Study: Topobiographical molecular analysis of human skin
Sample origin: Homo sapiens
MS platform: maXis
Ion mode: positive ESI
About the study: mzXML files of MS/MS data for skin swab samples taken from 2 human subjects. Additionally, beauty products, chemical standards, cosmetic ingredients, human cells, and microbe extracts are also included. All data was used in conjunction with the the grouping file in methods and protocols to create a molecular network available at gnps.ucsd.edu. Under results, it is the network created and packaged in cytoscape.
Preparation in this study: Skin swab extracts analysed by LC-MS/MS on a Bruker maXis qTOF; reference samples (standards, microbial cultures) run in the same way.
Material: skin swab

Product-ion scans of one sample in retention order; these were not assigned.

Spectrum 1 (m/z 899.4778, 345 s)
105.065 337
116.064 273
117.071 263
121.100 263
167.093 263
190.119 252
195.117 515
224.154 263
239.175 368
277.196 505
287.115 263
329.228 284
335.254 252
337.216 999
411.267 263
471.346 273
539.259 284
540.269 515
710.753 252
821.404 263
849.851 358
897.394 326

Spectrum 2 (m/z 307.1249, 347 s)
95.088 46
105.033 53
109.101 41
125.061 53
125.098 48
135.079 87
153.091 166
163.075 246
164.081 52
165.092 135
165.126 42
171.101 81
177.131 48
179.105 166
229.118 36
245.193 70
263.201 176
264.200 34
273.188 46
291.195 999
292.199 124
305.140 54

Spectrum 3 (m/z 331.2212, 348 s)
99.076 50
105.033 493
106.037 53
116.088 58
133.099 66
149.059 999
150.062 217
151.100 56
170.167 53
171.065 64
193.152 53
209.117 53
237.043 56
247.118 50
255.196 50
262.110 61
268.270 69
283.020 50
289.161 48
295.186 50
295.227 37
313.233 50

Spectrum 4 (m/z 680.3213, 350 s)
123.081 42
127.039 50
147.114 46
281.135 48
301.149 52
337.106 554
338.106 206
341.178 46
355.654 44
358.076 52
365.136 999
366.140 314
367.137 156
367.207 60
449.290 44
476.319 46
485.089 46
499.723 48
517.401 48
521.311 48
547.204 46
559.754 44

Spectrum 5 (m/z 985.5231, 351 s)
131.083 599
135.081 836
146.100 673
168.085 691
183.120 818
187.075 509
205.103 527
234.132 527
237.190 509
303.211 563
363.227 727
423.243 545
445.236 509
505.242 527
509.279 599
625.299 673
626.303 727
671.430 691
686.321 999
745.352 782
865.383 581
904.439 563

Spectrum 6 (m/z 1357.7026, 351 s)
105.070 458
117.069 329
149.095 364
263.148 388
495.290 376
496.337 317
675.351 482
937.422 329
997.438 399
1057.448 458
1058.444 634
1059.464 352
1177.506 540
1178.518 482
1179.515 317
1237.533 834
1238.535 999
1239.540 787
1297.550 870
1298.549 482
1299.559 576
1353.619 399

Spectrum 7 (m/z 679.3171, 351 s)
119.087 61
207.117 74
223.136 55
239.175 42
265.175 40
285.101 46
323.188 40
337.104 641
338.104 104
340.018 43
365.136 999
366.140 247
367.138 45
428.273 40
481.152 40
500.216 42
545.234 40
599.340 42
636.837 40
661.444 40
676.464 42
677.429 75

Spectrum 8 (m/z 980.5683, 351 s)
117.069 453
169.069 309
169.102 340
183.117 422
195.117 742
209.135 443
219.118 381
223.100 268
248.147 299
261.166 319
363.231 432
408.450 268
423.254 762
505.257 299
543.297 402
565.276 288
625.300 484
687.242 278
745.340 288
843.410 278
903.415 999
904.426 288

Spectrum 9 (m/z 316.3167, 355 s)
92.110 48
95.088 68
105.034 325
106.033 56
106.086 999
107.091 180
111.073 58
126.088 63
149.060 730
150.066 228
167.071 48
179.147 48
226.202 51
242.164 56
254.254 48
255.233 555
267.122 68
279.250 51
298.273 112
299.268 71
307.179 63
313.170 61

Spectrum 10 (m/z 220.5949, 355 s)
105.033 559
106.033 75
117.000 81
126.987 104
150.995 72
151.144 72
152.985 78
160.991 211
161.996 140
162.992 75
169.993 68
179.004 127
180.006 68
191.052 81
197.013 299
200.057 176
207.129 65
209.064 999
210.064 65
211.758 91
215.024 140
218.070 260

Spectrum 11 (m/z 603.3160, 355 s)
89.058 70
95.084 67
158.085 91
162.100 67
175.114 76
243.146 141
261.110 829
262.113 141
295.087 76
309.158 73
341.108 70
365.137 999
366.139 319
367.140 135
380.218 100
393.277 76
415.226 100
421.234 79
429.216 70
487.321 76
601.298 70
601.350 105

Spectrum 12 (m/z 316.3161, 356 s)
89.081 54
105.033 260
106.035 119
106.086 96
107.086 62
118.006 74
137.095 71
139.006 54
149.060 999
150.065 161
167.143 59
191.181 54
193.163 74
255.230 74
257.036 76
298.269 102

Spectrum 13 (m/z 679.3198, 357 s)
163.074 49
337.104 999
338.110 180
339.112 52
365.135 708
366.139 164
367.146 50

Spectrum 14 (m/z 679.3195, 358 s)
80.009 31
195.147 32
337.105 999
338.107 235
339.106 38
365.137 816
365.230 42
366.140 122
367.145 58
368.158 44
675.875 32
676.390 55
677.389 45

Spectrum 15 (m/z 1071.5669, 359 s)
107.089 441
141.076 441
145.099 456
181.097 558
189.133 485
197.132 456
232.119 558
237.157 573
247.140 544
273.159 529
274.167 500
389.247 456
449.270 661
651.315 514
652.317 514
771.353 676
831.366 691
891.394 999
892.407 485
1067.514 764
1069.440 470
1069.514 500

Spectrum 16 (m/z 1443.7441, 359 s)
171.112 315
235.115 315
239.147 328
347.194 328
556.250 315
761.369 368
762.381 447
1023.482 315
1040.697 315
1144.509 328
1145.516 500
1203.534 407
1263.533 328
1323.551 565
1324.540 328
1325.559 394
1383.580 762
1384.582 999
1385.585 513
1438.708 342
1439.653 355
1440.688 526

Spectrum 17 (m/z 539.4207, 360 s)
101.059 473
118.089 473
121.064 631
143.107 666
153.092 683
181.079 456
226.130 456
233.081 526
233.182 473
249.188 473
260.146 491
296.188 999
474.795 718
497.703 473
504.785 456
519.310 491
523.371 456
530.854 981
531.349 981
531.869 701
533.337 456
537.342 648

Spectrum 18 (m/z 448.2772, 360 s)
99.076 70
105.034 259
106.037 86
125.046 55
144.139 55
149.061 269
150.067 133
163.076 999
164.078 106
232.134 55
251.128 53
259.002 55
261.025 53
276.215 58
277.224 98
307.151 78
387.158 53
429.224 58
432.191 50
443.301 50
446.201 53
446.308 55

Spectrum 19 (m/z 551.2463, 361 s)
105.034 347
133.095 61
149.059 999
150.062 135
163.078 88
193.086 628
194.089 173
209.111 56
227.121 52
227.172 52
263.230 65
341.102 196
353.251 56
366.744 61
381.219 54
385.124 74
394.733 59
527.014 54
528.984 56
533.351 54
536.979 52
549.354 52

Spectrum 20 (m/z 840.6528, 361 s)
97.107 415
118.078 415
147.094 490
161.102 528
163.109 773
215.029 547
227.136 434
233.191 566
239.089 415
243.118 415
259.159 453
264.150 453
281.084 434
287.156 566
337.110 434
410.309 490
513.281 453
519.311 528
531.259 434
773.314 434
823.533 999
824.553 566

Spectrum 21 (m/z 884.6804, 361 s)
133.097 500
136.084 595
161.099 500
197.121 523
233.187 785
233.226 500
259.201 500
275.152 547
354.332 523
358.954 547
365.133 571
390.164 523
618.142 523
643.836 666
684.301 595
744.653 571
767.801 523
867.566 999
867.617 547
868.583 595
868.642 523
881.360 547

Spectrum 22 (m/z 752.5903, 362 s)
105.069 435
123.081 516
133.084 548
166.078 403
177.127 451
178.012 419
209.148 774
217.121 403
304.172 419
349.739 403
365.138 403
410.312 403
427.253 467
434.703 451
454.227 661
484.236 564
515.268 435
544.276 451
580.838 403
592.777 419
735.492 999
749.435 516

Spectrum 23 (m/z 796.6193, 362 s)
119.047 323
133.090 323
147.116 352
149.129 492
179.144 309
180.143 366
192.092 338
217.168 323
227.124 534
233.189 999
277.240 323
280.044 323
296.995 323
323.184 436
366.141 492
394.057 366
458.137 309
496.293 309
606.247 619
626.314 394
722.296 338
779.518 858

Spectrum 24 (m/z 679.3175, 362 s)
196.237 33
209.151 55
270.185 34
289.161 38
291.165 31
291.216 31
300.180 34
317.172 31
337.104 598
337.202 87
338.106 121
343.270 31
352.186 42
355.217 42
365.135 999
366.137 244
367.140 73
422.205 35
627.454 33
676.318 34

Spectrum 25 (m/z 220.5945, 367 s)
105.006 60
105.034 822
106.035 60
150.984 151
158.991 74
160.992 151
163.074 300
164.078 51
179.003 194
187.113 66
197.012 348
198.019 140
200.023 57
200.058 128
209.065 999
211.066 57
215.023 140
216.027 108
218.068 374
219.091 63

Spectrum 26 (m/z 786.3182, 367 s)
101.946 68
105.034 184
141.074 68
160.992 110
163.076 168
164.079 63
179.004 103
193.122 63
197.012 205
215.022 105
340.075 74
341.064 79
358.155 63
365.131 63
416.136 63
443.092 92
444.097 810
445.044 68
445.095 189
446.096 145
462.107 999
463.113 263

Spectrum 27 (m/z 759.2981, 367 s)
160.990 142
163.074 142
175.117 98
179.000 168
191.071 106
197.010 164
199.074 109
245.068 106
321.145 124
365.135 204
369.184 98
381.100 139
399.246 117
417.080 222
419.071 157
421.230 999
422.235 135
435.084 507
436.087 190
437.085 594
743.448 98
757.500 131

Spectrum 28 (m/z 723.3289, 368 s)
381.109 999
382.114 248
383.110 107

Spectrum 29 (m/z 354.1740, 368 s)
105.034 999
109.066 202
113.095 211
163.075 951
199.043 240
237.113 192
241.190 231
255.186 182
285.062 231
293.115 202
294.114 221
319.115 192
333.694 211
335.293 365
336.281 182
337.303 192

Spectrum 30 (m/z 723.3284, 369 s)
193.127 38
381.110 999
382.113 365
383.113 142
384.110 33
427.107 31

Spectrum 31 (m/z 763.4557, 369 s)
107.039 84
160.994 101
202.123 84
209.137 87
239.144 101
365.134 229
366.136 121
369.264 87
417.067 111
419.076 178
421.230 999
422.231 175
423.095 212
423.239 114
435.088 175
437.084 370
527.754 98
593.814 87
633.310 94
760.224 101
761.227 111
761.504 98

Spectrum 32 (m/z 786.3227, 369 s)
105.033 277
160.990 115
163.073 228
179.000 162
197.011 115
215.018 129
263.182 82
340.067 122
363.131 86
381.109 135
444.096 583
444.235 86
445.090 99
445.275 92
462.108 999
463.107 228
464.117 82
466.093 99
485.133 105
521.161 92
617.158 89
693.390 96

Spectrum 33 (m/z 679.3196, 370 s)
337.104 349
338.108 101
365.137 999
366.141 180
367.139 35

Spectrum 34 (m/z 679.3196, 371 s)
337.106 435
337.203 33
338.105 106
339.107 42
365.136 999
366.139 230
367.137 40

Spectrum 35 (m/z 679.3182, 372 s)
319.195 48
337.104 600
337.203 40
338.109 154
365.137 999
366.138 298
367.146 53
677.353 32

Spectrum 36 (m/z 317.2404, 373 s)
105.033 330
106.035 82
109.104 65
111.115 69
125.098 89
137.132 72
147.116 79
149.060 999
150.061 155
150.136 72
156.895 72
163.151 72
165.124 72
175.148 69
193.162 106
219.218 79
227.178 69
229.112 76
259.130 76
263.234 110
266.128 79
267.213 69

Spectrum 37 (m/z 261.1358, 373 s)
109.104 403
127.110 283
133.099 358
149.132 358
155.102 328
163.150 283
203.097 328
217.195 268
218.010 298
219.115 328
229.076 328
239.117 522
240.129 298
245.228 999
246.221 283
259.085 343

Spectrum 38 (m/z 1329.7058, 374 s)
117.067 360
205.108 440
237.159 346
301.152 333
407.269 413
588.342 586
707.385 400
816.869 413
849.389 466
909.408 413
1030.473 400
1089.486 413
1090.478 586
1149.514 679
1150.519 759
1209.537 919
1210.532 493
1270.558 653
1271.549 426
1324.625 573
1325.621 999
1326.595 426

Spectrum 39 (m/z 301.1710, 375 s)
109.097 638
221.061 555
239.123 638
245.034 527
245.076 999
245.227 583
247.165 610
250.095 610
257.140 583
258.149 500
258.251 971
263.234 638
264.231 638
267.196 638
276.154 527
279.160 555
283.077 666
283.244 583
288.157 804
291.165 749
298.350 610
299.261 583

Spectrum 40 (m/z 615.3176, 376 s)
119.082 71
121.102 60
132.085 71
188.044 77
221.141 66
229.073 74
303.126 63
337.105 999
337.245 66
338.109 549
339.109 115
354.178 63
365.130 126
365.163 80
366.230 69
379.152 66
401.201 71
420.332 63
421.156 71
513.361 69
513.803 80
536.205 66

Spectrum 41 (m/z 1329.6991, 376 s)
105.073 453
145.102 546
153.071 375
173.131 375
182.097 375
213.100 375
223.152 375
233.129 406
261.176 375
559.222 421
576.467 421
605.347 375
909.438 484
1029.465 437
1089.487 687
1090.490 484
1150.506 500
1209.531 562
1210.536 780
1269.530 999
1270.559 890
1323.397 375

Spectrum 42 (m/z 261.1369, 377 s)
135.119 452
149.027 595
177.970 523
178.018 476
196.978 500
204.980 428
205.131 476
218.066 452
241.005 999
247.071 618
251.125 452

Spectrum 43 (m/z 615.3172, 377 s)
227.200 235
228.203 59
295.162 30
337.105 999
338.107 254
339.106 57
597.373 50
597.422 74
598.422 36

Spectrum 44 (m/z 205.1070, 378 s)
97.981 42
105.032 118
108.008 40
111.115 40
113.964 44
121.029 46
130.947 38
148.969 38
149.024 999
150.029 118
151.112 44
190.116 38
191.124 52
194.980 40
203.141 46

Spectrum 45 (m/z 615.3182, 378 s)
227.202 139
301.140 44
337.106 999
338.108 188
338.241 34
595.385 44
596.408 32
597.424 45
613.407 31

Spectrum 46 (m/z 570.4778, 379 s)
105.032 153
115.053 106
127.110 102
159.996 115
203.142 106
205.079 98
227.201 999
334.883 115
365.138 123
371.240 119
380.237 102
394.196 123
429.252 102
496.882 106
496.980 140
497.312 111
528.992 106
553.392 344
554.406 157
560.869 111
567.231 123
568.436 123

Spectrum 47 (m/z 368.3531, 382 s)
88.076 63
94.960 69
99.044 63
106.087 999
107.092 72
109.103 63
163.084 63
195.130 69
208.180 72
213.173 69
237.220 63
255.129 72
282.151 84
307.263 329
307.318 78
308.264 138
323.685 75
331.262 69
350.310 161
351.298 99
365.137 197
366.139 975

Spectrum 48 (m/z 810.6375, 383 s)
125.097 606
133.090 727
154.996 606
155.035 727
167.107 636
177.114 757
187.148 636
191.148 787
211.154 878
228.015 666
247.212 999
265.069 696
270.136 636
300.194 696
319.279 727
455.184 757
493.131 727
513.379 666
618.764 696
638.052 938
762.806 666
793.527 757

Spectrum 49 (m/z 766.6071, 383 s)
125.061 339
133.083 419
143.107 354
147.082 387
193.088 403
195.113 354
214.123 403
219.120 354
247.201 532
250.045 371
255.158 387
291.241 435
337.102 371
341.196 419
371.204 467
447.047 387
566.344 387
588.255 403
724.296 354
736.482 354
749.506 999
750.506 693

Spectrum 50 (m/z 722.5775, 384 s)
117.071 92
131.070 74
149.061 81
217.142 81
222.148 81
243.096 81
246.112 81
260.165 92
262.025 85
294.152 81
353.240 81
365.137 625
366.137 205
377.223 78
379.152 999
379.230 138
380.158 201
551.781 81
635.263 78
648.480 85
705.485 321
706.474 124

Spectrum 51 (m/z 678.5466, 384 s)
337.104 651
338.106 143
365.136 999
366.139 190
367.141 39
379.151 31
661.453 126
662.458 45

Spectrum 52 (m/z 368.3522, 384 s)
99.078 85
105.006 75
106.085 81
127.151 71
142.091 68
227.130 71
239.070 75
244.103 81
245.068 64
255.078 64
267.148 64
269.261 64
273.160 75
324.329 115
326.143 71
365.147 203
366.140 999

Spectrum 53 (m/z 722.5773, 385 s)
133.099 136
147.078 176
165.092 244
184.066 136
221.138 176
243.170 142
247.205 176
292.232 142
308.180 142
327.196 142
365.137 715
366.138 170
379.152 999
380.153 448
381.108 318
541.268 142
601.752 148
661.452 182
673.484 142
705.477 738
706.491 307
719.469 170

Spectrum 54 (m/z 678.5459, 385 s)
105.029 31
107.088 31
147.080 34
177.108 36
279.163 47
299.192 34
335.189 47
337.106 537
338.107 119
341.220 31
365.134 999
366.141 305
367.140 43
379.148 51
380.156 49
496.701 35
497.796 36
527.813 42
597.324 32
661.447 160
662.447 58
675.413 43

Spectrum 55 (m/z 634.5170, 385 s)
136.079 104
171.070 132
175.096 100
177.111 100
199.099 100
292.232 195
319.223 141
320.223 145
335.283 104
337.104 999
338.110 309
339.025 118
341.195 100
353.201 127
399.197 118
418.952 100
475.295 109
553.295 136
617.422 745
618.426 295
619.391 118
632.350 214

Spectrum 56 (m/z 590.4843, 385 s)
91.054 237
119.082 257
121.064 247
121.084 227
131.086 267
133.089 247
145.097 218
153.125 227
177.115 603
217.115 218
225.043 218
291.232 534
307.168 277
335.255 584
353.352 247
447.260 584
449.269 277
537.352 227
564.312 218
573.396 999
574.405 722
587.340 396

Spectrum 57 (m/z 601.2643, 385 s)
105.034 150
233.082 274
234.141 157
241.212 144
254.133 144
261.112 242
265.140 163
287.823 183
342.122 150
364.774 189
365.134 999
366.136 307
388.226 144
457.682 176
467.715 144
556.231 157
565.115 176
585.337 157
587.397 157
593.412 157
593.917 144
594.409 144

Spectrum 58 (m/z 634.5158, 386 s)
123.119 149
133.083 146
177.112 129
188.101 83
266.173 86
273.230 83
291.228 222
294.813 93
295.165 93
302.288 83
317.249 103
335.255 173
336.260 96
337.107 461
369.192 90
491.292 103
492.293 176
542.721 86
551.557 113
617.425 999
618.428 581
619.432 123

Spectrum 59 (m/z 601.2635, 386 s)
107.082 165
125.099 188
131.077 180
133.088 165
146.095 165
157.027 180
199.124 203
233.074 331
261.112 331
275.195 188
301.187 173
322.731 173
335.181 180
365.135 999
366.134 338
441.235 195
449.235 195
461.787 173
484.564 180
502.339 203
502.830 188
506.098 180

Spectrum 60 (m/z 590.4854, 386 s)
104.063 88
105.030 81
121.066 91
130.096 81
200.152 85
213.132 91
221.138 208
271.153 75
280.184 78
291.228 163
323.184 91
337.106 111
352.183 85
447.254 163
529.382 81
530.347 78
555.397 78
560.346 81
573.399 999
574.398 387
575.399 130
586.342 94
